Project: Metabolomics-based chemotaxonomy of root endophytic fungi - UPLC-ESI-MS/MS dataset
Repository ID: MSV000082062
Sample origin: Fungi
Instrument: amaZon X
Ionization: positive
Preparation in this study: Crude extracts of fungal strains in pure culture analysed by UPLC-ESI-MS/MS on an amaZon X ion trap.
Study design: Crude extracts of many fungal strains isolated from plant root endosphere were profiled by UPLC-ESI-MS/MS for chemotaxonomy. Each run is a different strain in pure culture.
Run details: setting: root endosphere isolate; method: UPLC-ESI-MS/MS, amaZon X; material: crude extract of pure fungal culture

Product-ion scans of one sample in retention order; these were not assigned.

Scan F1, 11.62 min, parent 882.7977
257.0685 33
341.1263 41
426.9934 24
441.1799 37
455.1519 36
467.2674 40
469.2012 93
478.2230 38
483.1320 83
497.1884 34
529.1703 25
816.3942 22
829.3185 62
834.4356 27
861.6066 42
862.5099 46
863.5247 63
864.5754 100

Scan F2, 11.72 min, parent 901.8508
283.0902 24
284.0729 5
383.1420 18
397.1613 60
398.1851 12
425.1472 4
455.1542 100
456.1209 20
469.1527 26
470.1429 14
499.2530 3
527.2023 3
541.1338 8
641.1749 7
741.2751 4
883.3287 25
884.3570 8
885.3178 6

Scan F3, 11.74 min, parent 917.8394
297.0862 11
397.1595 16
411.1694 5
455.1704 5
469.1928 29
470.1600 6
483.2307 7
529.1474 16
530.1569 5
543.1844 100
544.1766 25
557.1843 27
558.2015 4
643.2023 10
644.1979 5
657.2531 4
859.3203 5
860.3411 13

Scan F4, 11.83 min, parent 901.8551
283.0956 9
297.0820 16
383.1271 17
397.1331 60
398.1712 10
425.1581 5
455.1527 100
456.1267 21
469.1482 21
470.1758 7
499.1844 3
527.0594 4
541.1469 9
627.1494 4
641.2358 5
727.2194 3
883.3019 23
884.3052 10

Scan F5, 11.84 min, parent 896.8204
256.9565 6
327.0558 9
357.0540 5
427.0620 9
469.1393 100
470.1632 6
482.4025 8
483.1577 40
487.0641 13
501.2368 16
546.7619 8
547.1512 8
561.0787 6
647.1199 5
701.3152 9
739.2719 8
843.3191 20
844.2934 5

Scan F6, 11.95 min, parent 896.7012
257.0641 23
356.9037 19
466.2780 21
469.0946 100
483.1831 36
497.2316 15
546.9011 17
559.0900 16
561.0408 16
623.1350 15
720.4570 14
796.8034 16
809.1276 16
830.9873 15
843.3287 61
876.5969 41
877.5456 16
878.4689 18

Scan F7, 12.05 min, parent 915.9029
283.0517 10
297.0977 31
383.1487 7
397.1415 62
398.1487 10
411.1821 50
412.1663 8
455.1560 89
456.1323 16
469.1765 100
470.1841 29
483.1747 11
484.1673 8
541.1054 9
555.1171 8
655.2162 8
897.3561 35
898.3793 17

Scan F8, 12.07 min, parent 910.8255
256.9175 15
342.0804 9
357.0652 10
441.1625 13
469.0941 75
483.0905 100
483.9917 6
497.1367 25
500.8283 9
546.5854 8
561.0755 19
562.1783 9
660.1673 10
661.1436 7
675.1527 7
743.2453 6
857.3183 46
875.2292 6

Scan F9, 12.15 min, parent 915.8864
297.1109 19
311.0949 7
397.1543 58
398.1829 9
411.1566 38
439.1531 6
455.1302 61
456.1317 8
469.1663 100
470.1573 26
483.1902 5
484.1396 5
541.1646 7
555.1308 4
741.2590 5
897.3748 21
898.3564 16
899.3533 5

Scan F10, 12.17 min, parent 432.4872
172.1277 5
200.0434 6
217.2256 5
241.1331 13
266.1137 4
310.2260 3
318.0994 3
324.1832 5
332.1596 17
333.2024 3
344.1730 11
345.1667 4
362.2095 38
363.2154 9
388.3567 3
414.2432 100
415.2314 24
416.2189 79

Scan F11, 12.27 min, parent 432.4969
172.0730 7
200.0233 8
217.1950 7
241.1807 7
242.1978 3
259.1694 2
310.2520 3
311.2940 4
324.1497 8
332.1798 11
333.2249 7
344.1741 13
362.2154 41
363.2038 7
413.2698 7
414.2530 100
415.2616 29
416.2483 20

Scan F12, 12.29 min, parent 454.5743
212.0210 31
224.0378 13
252.0260 13
253.1743 13
283.2789 24
306.1108 11
310.3266 11
348.1312 52
350.1169 17
362.2393 32
363.1892 78
364.1570 31
365.2149 66
407.0981 17
435.2968 16
436.1726 100
437.1153 33
437.2960 18

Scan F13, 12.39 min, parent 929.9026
297.1125 25
311.0927 14
397.1653 22
411.1525 65
412.2147 7
425.1858 22
439.1213 5
455.1607 28
469.1614 100
470.1482 27
483.1868 38
484.1848 18
541.1608 7
555.1862 10
655.2183 8
755.2544 5
911.3889 27
912.3718 15

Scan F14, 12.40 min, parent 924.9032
256.9145 13
270.8005 9
271.1064 9
356.9301 12
370.1882 7
370.9405 7
469.1407 9
482.7623 12
483.1213 100
497.1322 38
500.8736 7
501.2189 9
575.0831 7
729.2301 7
829.1856 8
871.0242 10
871.4382 20
872.2418 9

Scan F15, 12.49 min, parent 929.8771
297.0818 16
311.1317 16
397.1462 24
411.1458 58
412.1816 12
425.1842 10
439.1582 5
455.1726 12
469.1752 100
470.1911 20
483.1632 38
484.2137 16
541.1146 7
555.1643 10
655.2350 7
869.3565 4
911.3704 19
912.3434 12

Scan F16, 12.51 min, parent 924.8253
257.0221 15
271.0693 11
370.9745 13
401.0968 7
441.1348 11
469.0439 18
483.1790 100
484.1717 7
496.4299 7
497.1727 40
501.1347 7
560.9285 7
574.7527 12
575.0308 9
675.0561 10
774.5285 7
871.3701 24
906.5538 20

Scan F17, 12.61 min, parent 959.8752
297.1212 6
311.1106 14
397.1120 5
411.1848 11
425.1483 9
483.1723 24
497.1925 25
498.2163 8
557.1926 84
558.1813 23
571.1995 100
572.2068 19
573.1569 6
671.2333 17
672.2758 7
685.2778 13
785.3745 13
786.3663 4

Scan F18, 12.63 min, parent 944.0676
297.1097 15
311.1210 12
397.1843 5
411.1644 53
412.1814 11
425.2144 31
426.1967 5
453.1847 6
469.1736 48
470.1708 9
483.1644 100
484.1844 24
497.1904 11
498.2220 6
555.1988 9
669.2952 7
925.3813 25
926.4020 16

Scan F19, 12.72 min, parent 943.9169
297.1008 8
311.1215 25
312.1217 6
397.1393 7
411.1823 55
412.1523 10
425.1845 20
453.1882 7
469.1720 38
470.1906 11
483.1816 100
484.1735 22
497.2419 12
498.1835 6
555.1552 7
669.2333 6
925.3803 22
926.3611 13

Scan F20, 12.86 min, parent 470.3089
191.0829 42
263.0848 37
283.2119 29
300.2003 24
313.3070 37
354.1279 36
389.1469 24
398.2737 31
401.9969 34
426.2849 100
428.1591 25
437.1911 42
450.4436 30
451.2388 92
452.2561 69
453.1086 26
453.3745 36
456.1743 31

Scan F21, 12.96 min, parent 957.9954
297.1157 5
311.1004 26
411.2179 22
412.1933 5
425.1884 62
426.2111 11
453.1772 4
483.1860 100
484.1731 27
497.2072 39
498.1750 11
527.2366 5
555.1467 5
569.2422 6
669.2325 5
783.2668 5
939.4122 23
940.4449 11

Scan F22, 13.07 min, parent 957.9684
311.1445 31
312.1714 8
411.1772 33
412.2202 6
425.1902 60
426.1757 11
467.2005 5
483.1883 100
484.1815 23
497.1937 71
498.1907 16
555.1810 7
569.2206 11
669.2937 9
783.3173 8
939.3841 34
940.4304 18
941.3840 6

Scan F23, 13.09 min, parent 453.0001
281.1872 5
295.1469 18
309.1284 37
311.2749 6
312.3786 100
313.3562 20
325.1475 23
411.1814 34
413.2001 39
430.8932 5
431.3135 6
431.9825 6
432.3939 8
432.7628 11
433.2185 9
434.0439 10
435.5105 6
451.3308 5

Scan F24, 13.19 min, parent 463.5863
306.1061 2
355.1926 100
356.1860 12
398.2944 3
405.1938 3
406.1317 2
413.3655 2
419.2168 2
426.2441 2
428.2921 4
444.2690 21
445.2767 11
446.1447 4
447.2357 4

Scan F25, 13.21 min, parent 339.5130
111.0803 11
163.1478 21
167.1719 25
177.1155 13
185.1499 16
198.0532 12
207.0842 15
208.9686 16
223.1616 22
227.1655 19
233.2053 11
237.0923 12
255.1750 20
263.2145 21
303.2502 72
321.2262 100
321.3648 23
322.3362 22

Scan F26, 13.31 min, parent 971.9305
311.1150 21
312.0787 3
425.2003 50
426.2016 9
427.1801 3
467.2192 6
495.2766 2
497.1964 100
498.1920 23
527.1692 4
569.2277 10
683.2369 7
684.2204 2
797.3322 5
953.3967 14
954.3805 9

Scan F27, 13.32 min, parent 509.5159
197.0628 36
227.0078 39
356.8344 25
396.2746 23
407.2500 23
418.3126 73
426.0764 52
427.1419 24
462.9560 24
463.2217 44
465.0035 28
465.3505 41
490.2760 38
491.2074 44
492.4294 68
493.3217 100
493.5925 27
507.2727 28

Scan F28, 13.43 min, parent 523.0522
209.0381 91
210.0606 7
211.0686 100
212.0681 14
265.0464 26
266.0869 6
267.0590 21
313.2556 26
335.2411 4
365.2923 15
381.2710 5
403.1472 7
409.3285 4
463.3087 72
464.3166 18
503.3852 3
504.4428 6
505.3459 7

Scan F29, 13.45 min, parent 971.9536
311.1466 20
312.1569 2
425.2131 56
426.2051 11
427.2132 3
467.2298 6
497.2071 100
498.1978 25
527.1882 4
569.2202 11
570.1973 3
571.2092 3
683.3124 9
797.3235 6
911.4118 3
953.3850 15
954.4323 8
969.6547 30

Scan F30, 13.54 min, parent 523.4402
210.0050 23
211.0801 100
211.2326 14
212.0166 17
247.0531 15
266.9354 33
267.1182 32
267.9958 32
313.2980 45
335.0530 28
414.9944 13
462.2168 20
463.4634 16
480.9911 19
499.8667 19
503.3033 15
505.3181 38
506.3655 17

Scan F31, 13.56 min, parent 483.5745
135.0714 5
150.9696 2
152.9758 5
171.1085 16
189.0384 11
190.0705 5
227.0938 100
228.1160 13
248.0531 3
257.1156 2
283.1458 4
329.2096 3
464.3141 3
465.2341 6
466.2450 3

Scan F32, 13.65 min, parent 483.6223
171.0847 12
189.0902 11
190.0106 5
227.0686 100
228.0691 11
229.0776 4
283.2001 5
329.1662 7
421.2160 3
423.1335 5
436.3057 3
439.2879 6
440.7111 3
464.3482 13
465.1176 8
466.1727 5
466.3845 3
467.2888 8

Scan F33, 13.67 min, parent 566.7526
254.0723 3
255.1579 2
299.1925 3
341.2785 73
342.2592 15
385.7999 4
386.2187 3
386.7683 4
387.2252 100
387.7086 45
388.2097 43
388.7289 10
415.2125 4
416.1374 2
491.2685 2
507.1660 6
509.1938 5

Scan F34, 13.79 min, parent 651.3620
393.1544 7
394.1908 6
395.1394 11
396.1799 10
462.2570 5
463.2651 10
477.3304 10
491.3800 6
505.2958 44
506.3107 9
507.2514 5
603.3634 5
613.3432 100
614.3576 37
615.3375 14
631.2914 5
633.2955 5
649.3668 14

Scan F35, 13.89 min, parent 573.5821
246.9670 29
361.1470 33
393.1574 30
425.3046 59
433.3427 44
455.3249 75
473.0546 29
527.2343 34
529.3801 41
535.3409 46
536.2866 29
553.3674 30
554.2947 100
555.2165 54
555.5502 44
556.3694 52
556.6467 28
557.3370 63

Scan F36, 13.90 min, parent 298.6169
140.9985 33
143.1780 35
159.0976 100
187.1776 18
200.0228 20
205.1781 31
229.2403 16
239.2407 16
251.2098 72
252.8032 20
263.0243 41
270.3338 38
272.2723 35
278.2548 46
279.2582 45
282.0220 26
282.3091 21
285.0529 35

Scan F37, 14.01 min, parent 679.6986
197.0336 4
211.0450 8
213.0571 8
227.0553 4
235.0310 3
249.1566 6
423.1673 68
424.1445 20
449.2394 2
477.2408 2
491.3075 82
492.3420 21
505.3067 100
506.3082 24
507.3118 7
640.2739 2

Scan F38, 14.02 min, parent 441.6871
149.0881 14
186.9883 15
189.1681 19
216.0932 16
261.1925 23
313.2003 35
315.1362 16
331.2501 16
337.1050 18
345.2282 74
357.1684 16
383.2796 21
395.2252 28
401.7320 20
405.2075 17
423.3587 100
424.3878 54
425.2628 33

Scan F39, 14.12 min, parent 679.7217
197.1034 5
213.0646 11
227.0294 10
249.0690 8
423.1641 53
424.1351 13
491.3024 100
492.2486 22
493.4111 5
503.3035 6
505.3271 93
506.2944 34
507.3043 6
605.4005 5
643.2704 4
659.5001 4
661.3708 11
677.4387 22

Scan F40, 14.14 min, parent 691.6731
209.0092 16
211.0747 6
227.0954 9
249.0117 11
435.1800 24
436.1926 7
437.1973 20
503.3179 57
504.3095 21
505.3131 100
506.3049 12
507.3552 3
653.5350 3
654.4083 3
655.5139 4
672.0607 5
687.2628 10
689.3946 4

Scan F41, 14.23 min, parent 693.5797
211.0249 9
227.0216 6
228.0785 3
249.0509 9
437.1799 43
438.2076 9
449.1991 3
483.2395 2
505.3130 100
506.3079 27
507.2820 4
519.3096 4

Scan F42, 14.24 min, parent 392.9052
113.1081 9
149.0095 100
149.9799 16
150.8987 4
166.9919 21
167.9962 4
251.1277 6
260.1697 15
260.7444 16
267.0992 8
268.1444 20
269.1274 11
278.7966 16
279.0453 32
281.2009 9
309.2227 5
363.1194 5
373.0847 4

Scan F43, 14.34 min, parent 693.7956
211.0838 8
227.0821 10
249.0693 8
309.3299 2
435.1523 2
437.1858 33
438.1855 4
503.3486 4
505.3256 100
506.2841 22
507.2803 4
519.2590 3
647.4434 2
688.1888 2
691.4294 6

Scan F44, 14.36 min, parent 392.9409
112.9610 8
149.0037 100
150.0093 7
166.9789 21
195.0739 5
199.0648 5
251.0640 4
259.9814 6
260.2737 9
260.7394 14
268.1291 21
269.1714 8
279.0722 52
280.0865 4
281.1677 17
335.2610 3
350.3397 4
375.2807 9

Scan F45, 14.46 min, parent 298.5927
115.8968 100
157.0527 23
163.0219 62
252.1152 52
252.7669 10
254.2713 9
263.3032 45
268.1779 24
279.2094 72

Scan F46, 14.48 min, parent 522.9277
185.0233 3
270.2946 78
271.2881 9
290.2094 3
298.3095 100
299.3343 18
300.2887 8
311.0547 3
349.0766 2
391.0529 2
405.0843 2
419.3969 2
426.2428 5
460.9906 3
477.3249 2
487.6818 3
507.3042 2

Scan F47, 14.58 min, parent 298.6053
135.1784 38
188.0490 8
208.9909 70
217.9266 16
226.2364 8
229.0519 19
239.1147 15
254.0217 26
256.0218 39
261.1782 83
269.3344 46
270.3036 100
279.0273 32
280.0524 21
294.8969 26

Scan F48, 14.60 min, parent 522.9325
270.2845 100
271.1996 9
297.1302 17
298.3330 83
299.3739 18
322.1726 11
394.1155 6
407.2839 12
461.3615 7
465.3266 25
477.3504 16
478.3076 12
504.2379 9
505.3076 11
506.3499 7
507.2587 6
518.4790 6
520.5333 7

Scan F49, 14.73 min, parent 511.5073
229.1110 19
255.1154 100
256.1731 16
283.1104 70
327.1118 61
423.1356 16
443.3870 17
453.2013 20
465.3449 47
467.1902 23
469.2598 23
471.2557 17
491.4765 21
493.2745 38
494.0681 23
495.2707 53
495.5067 21
509.2587 15

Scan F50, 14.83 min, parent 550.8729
283.2020 3
298.3173 100
299.3584 20
349.2131 2
503.8150 2
505.2861 3
533.2214 2
534.9682 2
535.3367 19

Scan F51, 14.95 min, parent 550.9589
176.9891 3
266.0757 4
295.2272 7
298.3600 100
299.3062 15
343.0973 5
359.1186 2
393.1305 7
405.2138 2
461.4005 4
463.1569 2
465.1999 4
466.1667 4
504.8830 2
505.3097 8
532.3575 4
533.2348 13
535.3157 12

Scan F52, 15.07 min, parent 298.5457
100.1029 5
133.9796 23
237.0818 29
252.2402 62
252.8991 83
254.8340 98
268.3224 7
279.1145 27
280.3031 100

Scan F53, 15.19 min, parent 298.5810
119.1461 7
153.9905 46
156.0848 21
161.0735 2
191.1157 100
198.9899 25
217.1156 73
242.1148 22
253.1781 24
262.0827 11
268.2093 22
273.7719 17

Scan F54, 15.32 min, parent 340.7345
110.1468 28
121.0670 27
130.1132 29
135.0911 35
149.1567 21
155.1123 50
172.0814 37
186.2030 100
200.2451 63
205.2186 24
228.2348 53
242.1902 43
256.2279 66
262.1960 21
270.3252 37
284.2964 49
304.3370 22
322.2572 30

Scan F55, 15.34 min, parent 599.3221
314.1734 17
315.2059 17
371.1743 52
415.1791 40
430.8024 18
449.2097 28
471.2517 22
531.3276 21
537.2496 29
538.3398 24
555.2247 57
579.2959 21
580.2572 40
581.2919 61
583.3430 25
595.3597 54
596.9652 100
597.3623 48

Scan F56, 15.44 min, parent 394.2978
134.1091 41
199.1255 12
211.0902 9
215.1017 5
227.1711 4
251.1503 13
253.2218 4
267.1362 26
268.1365 100
269.1348 40
282.2097 5
305.1769 4
309.2343 5
322.2446 14
323.1705 14
335.1967 13
336.2189 8
375.1449 6

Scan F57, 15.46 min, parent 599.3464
301.2281 53
303.1837 53
314.1554 49
327.1435 75
344.2408 51
371.2921 44
415.2197 74
425.2704 44
485.4096 47
499.2979 41
531.2938 68
537.2787 77
550.3660 53
551.4177 59
555.2043 100
556.1459 43
581.3340 100
597.3241 42

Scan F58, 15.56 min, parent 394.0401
134.1456 3
199.0785 8
211.0614 9
225.1208 4
227.1530 3
241.1388 5
251.0871 7
265.1113 5
267.1386 19
268.1238 100
269.1164 32
270.1089 4
283.1682 5
297.2007 5
309.1895 6
335.2209 20
336.2028 5
375.2635 4

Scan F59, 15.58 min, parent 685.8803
313.0845 32
335.1779 26
429.0451 40
515.7736 33
557.1108 44
581.1534 23
599.2308 100
600.1765 57
614.6782 62
619.1810 38
636.0844 37
640.9593 58
649.4531 29
667.3860 27
680.4639 32
681.4140 32
683.2658 80
683.4309 30

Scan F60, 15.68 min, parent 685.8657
345.1157 25
428.8998 49
431.2439 36
467.1783 23
487.0879 21
497.1486 32
515.2650 32
515.9954 23
543.2094 33
556.8665 35
600.3033 24
613.2722 43
627.5540 31
639.3656 25
649.3577 66
667.2750 26
680.5220 25
683.3719 100
